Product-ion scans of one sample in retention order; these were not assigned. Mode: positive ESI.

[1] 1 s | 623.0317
| Peak m/z | Relative |
| --- | --- |
| 540.0052 | 1.00 |
| 623.0339 | 0.90 |
| 477.9881 | 0.42 |
| 558.0162 | 0.30 |
| 475.9882 | 0.25 |
| 393.9702 | 0.21 |
| 455.9861 | 0.17 |
| 415.9704 | 0.13 |
| 331.9532 | 0.11 |
| 413.9751 | 0.11 |
| 541.0141 | 0.10 |
| 351.9594 | 0.08 |
| 457.9825 | 0.07 |
| 289.9464 | 0.06 |
| 290.9296 | 0.06 |
| 395.9664 | 0.05 |
| 269.9301 | 0.05 |
| 353.9546 | 0.05 |

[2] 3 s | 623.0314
| Peak m/z | Relative |
| --- | --- |
| 540.0051 | 1.00 |
| 623.0312 | 0.98 |
| 477.9899 | 0.44 |
| 558.0155 | 0.32 |
| 393.9696 | 0.21 |
| 475.9944 | 0.21 |
| 455.9893 | 0.20 |
| 331.9535 | 0.15 |
| 415.9747 | 0.14 |
| 413.9757 | 0.12 |
| 541.0120 | 0.12 |
| 457.9832 | 0.08 |
| 351.9573 | 0.07 |
| 290.9253 | 0.06 |
| 478.9807 | 0.06 |
| 269.9378 | 0.05 |
| 353.9556 | 0.05 |
| 559.0233 | 0.05 |

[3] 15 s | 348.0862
| Peak m/z | Relative |
| --- | --- |
| 221.0233 | 1.00 |
| 280.0970 | 0.26 |
| 104.1104 | 0.15 |
| 198.9781 | 0.06 |
| 222.0287 | 0.06 |
| 281.1016 | 0.02 |

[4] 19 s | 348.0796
| Peak m/z | Relative |
| --- | --- |
| 221.0193 | 1.00 |
| 280.0928 | 0.27 |
| 104.1077 | 0.16 |
| 222.0247 | 0.10 |
| 198.9779 | 0.04 |
| 214.0043 | 0.03 |
| 166.9474 | 0.02 |

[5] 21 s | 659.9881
| Peak m/z | Relative |
| --- | --- |
| 280.0909 | 1.00 |
| 296.0646 | 0.52 |
| 221.0146 | 0.43 |
| 104.1067 | 0.32 |
| 281.0924 | 0.22 |
| 174.0127 | 0.22 |
| 289.0432 | 0.20 |
| 189.9874 | 0.18 |
| 198.9766 | 0.18 |
| 184.9827 | 0.16 |
| 135.0008 | 0.15 |
| 305.0208 | 0.12 |
| 404.0007 | 0.11 |
| 282.0972 | 0.11 |
| 233.0398 | 0.10 |
| 260.0189 | 0.10 |
| 236.9991 | 0.10 |
| 166.9531 | 0.10 |

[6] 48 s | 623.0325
| Peak m/z | Relative |
| --- | --- |
| 540.0060 | 1.00 |
| 623.0334 | 0.85 |
| 477.9882 | 0.38 |
| 558.0167 | 0.30 |
| 393.9728 | 0.23 |
| 475.9910 | 0.23 |
| 455.9838 | 0.21 |
| 331.9547 | 0.15 |
| 413.9788 | 0.15 |
| 415.9724 | 0.14 |
| 351.9568 | 0.11 |
| 541.0085 | 0.11 |
| 289.9417 | 0.07 |
| 395.9578 | 0.07 |
| 353.9531 | 0.05 |
| 373.9623 | 0.05 |
| 287.9504 | 0.05 |
| 478.9957 | 0.05 |

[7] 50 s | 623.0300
| Peak m/z | Relative |
| --- | --- |
| 540.0065 | 1.00 |
| 623.0319 | 0.74 |
| 477.9867 | 0.37 |
| 558.0163 | 0.29 |
| 393.9701 | 0.23 |
| 455.9863 | 0.22 |
| 475.9899 | 0.20 |
| 413.9740 | 0.14 |
| 415.9702 | 0.14 |
| 331.9517 | 0.10 |
| 351.9593 | 0.10 |
| 541.0093 | 0.09 |
| 289.9425 | 0.08 |
| 269.9348 | 0.08 |
| 457.9812 | 0.07 |
| 333.9510 | 0.06 |
| 287.9460 | 0.06 |
| 373.9634 | 0.05 |

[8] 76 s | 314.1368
| Peak m/z | Relative |
| --- | --- |
| 142.1231 | 1.00 |
| 143.1273 | 0.12 |
| 169.0487 | 0.12 |
| 95.0852 | 0.08 |
| 203.1077 | 0.08 |
| 156.0731 | 0.08 |
| 297.0964 | 0.05 |
| 135.0720 | 0.05 |
| 268.1222 | 0.05 |
| 112.0907 | 0.05 |
| 217.0579 | 0.05 |
| 231.1841 | 0.04 |
| 312.1392 | 0.04 |
| 149.0650 | 0.04 |
| 99.0835 | 0.04 |
| 249.1218 | 0.04 |
| 180.1006 | 0.04 |
| 129.1460 | 0.04 |

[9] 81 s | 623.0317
| Peak m/z | Relative |
| --- | --- |
| 540.0067 | 1.00 |
| 623.0302 | 0.79 |
| 477.9888 | 0.41 |
| 558.0175 | 0.34 |
| 475.9922 | 0.24 |
| 393.9684 | 0.23 |
| 455.9861 | 0.22 |
| 415.9725 | 0.14 |
| 413.9782 | 0.14 |
| 541.0047 | 0.12 |
| 331.9543 | 0.10 |
| 351.9613 | 0.09 |
| 457.9872 | 0.07 |
| 289.9410 | 0.07 |
| 373.9634 | 0.06 |
| 292.9271 | 0.06 |
| 287.9461 | 0.05 |
| 291.9374 | 0.05 |

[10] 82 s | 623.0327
| Peak m/z | Relative |
| --- | --- |
| 623.0307 | 1.00 |
| 540.0058 | 1.00 |
| 477.9879 | 0.45 |
| 558.0184 | 0.36 |
| 475.9908 | 0.27 |
| 455.9882 | 0.23 |
| 393.9698 | 0.21 |
| 413.9743 | 0.18 |
| 541.0061 | 0.14 |
| 331.9550 | 0.13 |
| 415.9759 | 0.12 |
| 351.9607 | 0.11 |
| 289.9407 | 0.08 |
| 457.9804 | 0.07 |
| 478.9937 | 0.07 |
| 290.9310 | 0.06 |
| 353.9537 | 0.06 |
| 291.9394 | 0.06 |

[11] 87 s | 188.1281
| Peak m/z | Relative |
| --- | --- |
| 162.0577 | 1.00 |
| 116.0534 | 0.20 |
| 144.0452 | 0.11 |
| 118.0645 | 0.09 |
| 163.0587 | 0.08 |
| 171.1285 | 0.07 |
| 109.0787 | 0.07 |
| 146.0768 | 0.06 |
| 130.0684 | 0.05 |

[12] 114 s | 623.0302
| Peak m/z | Relative |
| --- | --- |
| 540.0068 | 1.00 |
| 623.0322 | 0.78 |
| 477.9910 | 0.38 |
| 558.0152 | 0.32 |
| 393.9705 | 0.24 |
| 475.9937 | 0.24 |
| 455.9870 | 0.20 |
| 413.9754 | 0.17 |
| 331.9521 | 0.15 |
| 415.9702 | 0.15 |
| 541.0084 | 0.12 |
| 351.9605 | 0.09 |
| 289.9417 | 0.06 |
| 478.9849 | 0.06 |
| 329.9533 | 0.05 |
| 333.9454 | 0.05 |
| 457.9846 | 0.05 |
| 395.9680 | 0.05 |

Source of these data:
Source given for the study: animalia
Acquired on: maXis
Preparation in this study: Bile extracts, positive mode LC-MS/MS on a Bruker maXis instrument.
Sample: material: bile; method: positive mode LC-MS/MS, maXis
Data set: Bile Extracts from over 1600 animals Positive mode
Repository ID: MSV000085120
